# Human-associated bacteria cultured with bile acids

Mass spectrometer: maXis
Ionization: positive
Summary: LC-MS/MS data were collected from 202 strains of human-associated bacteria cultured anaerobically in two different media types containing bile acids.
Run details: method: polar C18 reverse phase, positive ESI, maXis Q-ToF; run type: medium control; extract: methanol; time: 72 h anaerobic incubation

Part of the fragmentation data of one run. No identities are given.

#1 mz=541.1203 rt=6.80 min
strong (>30%): 541.1213
weak (<5%): 146.9806 264.2749 282.2838 283.0519 299.0562 417.0338 433.3098 469.3136 539.4450

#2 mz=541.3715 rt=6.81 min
strong (>30%): 541.3710
medium (5-30%): 407.2422 469.3156 470.3138
weak (<5%): 264.2692 265.2736 282.2766 300.0639 301.0584 408.2454

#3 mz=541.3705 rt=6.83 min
strong (>30%): 407.2368 541.3718
medium (5-30%): 184.0759 256.2634 264.2679 282.2825 301.0574 408.2357 469.3101 525.4619

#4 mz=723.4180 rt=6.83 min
strong (>30%): 723.4182
medium (5-30%): 651.3672
weak (<5%): 184.0717 525.3818 637.4957 638.5001 652.3608 720.4167 720.4849 721.5013

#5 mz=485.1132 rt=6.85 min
strong (>30%): 81.0734 86.0990 93.0727 128.9583 220.0056 324.3579 355.3052 415.3775 437.2513 485.1165

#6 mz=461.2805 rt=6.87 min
strong (>30%): 225.0398 299.0620 461.2844
medium (5-30%): 120.0779 167.0590 207.0329 223.0677 224.0644 423.3711 458.3233

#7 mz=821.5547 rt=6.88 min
strong (>30%): 821.5548
medium (5-30%): 184.0700
weak (<5%): 86.0998 282.2959 331.1248 356.2691 413.2694 431.2762 502.4877 720.4979

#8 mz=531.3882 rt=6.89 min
strong (>30%): 531.3895
medium (5-30%): 200.0169 284.2656
weak (<5%): 269.8962 296.0917 305.0909 331.0962 438.2757 528.5561 529.5262

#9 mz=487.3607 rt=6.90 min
strong (>30%): 487.3607
medium (5-30%): 80.9501 184.8913 202.0558 240.2384 373.1635 432.2333 433.2300 484.4925 485.1057

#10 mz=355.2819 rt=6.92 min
strong (>30%): 355.2803
medium (5-30%): 95.0857 107.0872 133.1004 135.1162 203.1409 203.1821 221.1516 241.1973 275.2028

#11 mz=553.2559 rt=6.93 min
strong (>30%): 553.2549
medium (5-30%): 550.6321
weak (<5%): 125.0971 265.2650 283.2683 311.3023 419.1853 420.1852 551.3589 551.6308

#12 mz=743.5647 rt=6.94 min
strong (>30%): 743.5644
weak (<5%): 739.5547 740.5555 741.5541

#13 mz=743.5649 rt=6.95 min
strong (>30%): 743.5645
weak (<5%): 739.5532 740.5522 741.5607

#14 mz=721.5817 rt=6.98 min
strong (>30%): 264.2694 265.2704
medium (5-30%): 252.2674 253.2714 266.2735 282.2772 283.2809 519.4977 520.5052 537.5091
